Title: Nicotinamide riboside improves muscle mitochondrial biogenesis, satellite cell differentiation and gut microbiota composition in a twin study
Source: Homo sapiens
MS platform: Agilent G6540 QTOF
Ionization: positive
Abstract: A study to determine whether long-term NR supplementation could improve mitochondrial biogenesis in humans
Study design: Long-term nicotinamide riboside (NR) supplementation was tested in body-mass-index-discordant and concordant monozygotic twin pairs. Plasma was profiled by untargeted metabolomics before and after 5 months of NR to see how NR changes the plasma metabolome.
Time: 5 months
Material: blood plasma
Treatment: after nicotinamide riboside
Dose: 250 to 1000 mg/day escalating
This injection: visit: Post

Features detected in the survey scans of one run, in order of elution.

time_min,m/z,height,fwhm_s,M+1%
1.54,181.084,1.6e3,2,-
1.54,480.309,1.2e3,6,-
1.54,322.285,8.6e2,8,-
1.54,203.066,6.6e2,4,-
1.54,155.118,5.3e2,15,-
1.54,586.275,4.7e2,4,-
1.54,301.116,4.6e2,3,-
1.54,213.195,4.0e2,9,-
1.55,159.028,1.4e3,3,-
1.55,243.134,6.9e2,4,-
1.55,532.441,6.8e2,7,-
1.55,195.148,5.7e2,10,-
1.55,711.100,5.2e2,4,-
1.55,533.284,4.2e2,7,-
1.56,339.345,1.6e3,7,-
1.56,923.013,1.5e3,18,19
1.56,227.175,1.4e3,14,-
1.56,72.081,7.7e2,2,-
1.56,628.497,6.9e2,10,-
1.56,226.182,6.8e2,8,-
1.56,170.091,4.8e2,4,-
1.56,234.224,4.8e2,12,-
1.56,372.278,4.3e2,5,-
1.56,347.312,4.1e2,5,-
1.56,584.261,4.0e2,6,-
1.57,506.264,1.0e3,3,-
1.57,935.609,1.0e3,3,-
1.57,282.278,9.4e2,6,-
1.57,170.060,8.7e2,2,-
1.57,142.065,8.1e2,3,-
1.57,475.283,7.5e2,4,-
1.57,269.125,6.3e2,3,-
1.57,199.127,6.0e2,8,-
1.58,143.073,1.8e3,3,-
1.58,144.081,1.8e3,4,-
1.58,480.341,1.3e3,4,-
1.58,118.065,1.3e3,3,-
1.58,508.367,9.5e2,4,-
1.58,989.586,8.5e2,3,81
1.58,347.232,6.8e2,4,-
1.58,538.538,4.9e2,12,-
1.58,302.195,4.9e2,6,-
1.58,511.304,4.8e2,4,-
1.58,74.096,3.9e2,5,-
1.59,1017.619,8.9e2,4,60
1.59,117.058,7.0e2,3,-
1.59,613.363,6.8e2,2,-
1.59,312.161,5.6e2,5,-
1.59,659.514,4.2e2,9,-
1.59,517.330,4.2e2,4,-
1.59,197.128,3.9e2,5,-
1.60,999.599,2.2e3,3,56
1.60,129.102,1.2e3,3,-
1.60,1021.580,9.1e2,3,73
1.60,312.156,8.7e2,12,-
1.60,484.300,6.6e2,2,-
1.60,193.142,6.2e2,7,-
1.60,251.184,5.5e2,8,-
1.60,146.028,4.2e2,5,-
1.61,538.259,1.3e3,4,-
1.61,467.286,6.2e2,6,-
1.61,560.243,5.7e2,4,-
1.61,254.118,4.5e2,3,-
1.61,251.154,4.4e2,9,-
1.61,781.553,4.4e2,9,-
1.62,544.269,1.4e3,4,36
1.62,540.367,1.1e3,6,-
1.62,337.143,8.7e2,40,-
1.62,150.127,6.0e2,13,-
1.63,322.211,6.2e2,3,-
1.63,585.226,6.2e2,7,-
1.63,295.105,6.1e2,2,-
1.63,370.206,5.4e2,4,-
1.64,301.187,1.3e3,4,-
1.64,59.072,9.8e2,5,-
1.64,58.065,9.2e2,4,-
1.64,678.323,6.6e2,4,-
1.64,385.349,6.1e2,12,-
1.65,292.155,1.4e3,4,-
1.66,440.382,7.5e2,11,-
1.66,585.480,5.4e2,9,-
1.67,244.191,1.5e3,31,-
1.67,226.178,8.4e2,2,-
1.67,203.064,6.6e2,21,-
1.67,710.205,4.3e2,29,-
1.67,346.129,3.9e2,11,-
1.68,111.092,4.8e2,29,-
1.68,195.149,4.6e2,6,-
1.68,810.601,4.3e2,9,-
1.69,143.117,2.1e3,6,19
1.69,466.331,1.3e3,4,-
1.69,114.089,9.5e2,7,-
1.69,301.120,4.5e2,9,-
1.70,777.694,1.1e3,4,-
1.70,276.196,1.1e3,23,-
1.70,239.148,7.4e2,16,-
1.70,436.234,5.8e2,17,-
1.70,410.346,4.0e2,6,-
1.71,336.318,9.6e2,11,-
1.71,644.495,7.7e2,15,-
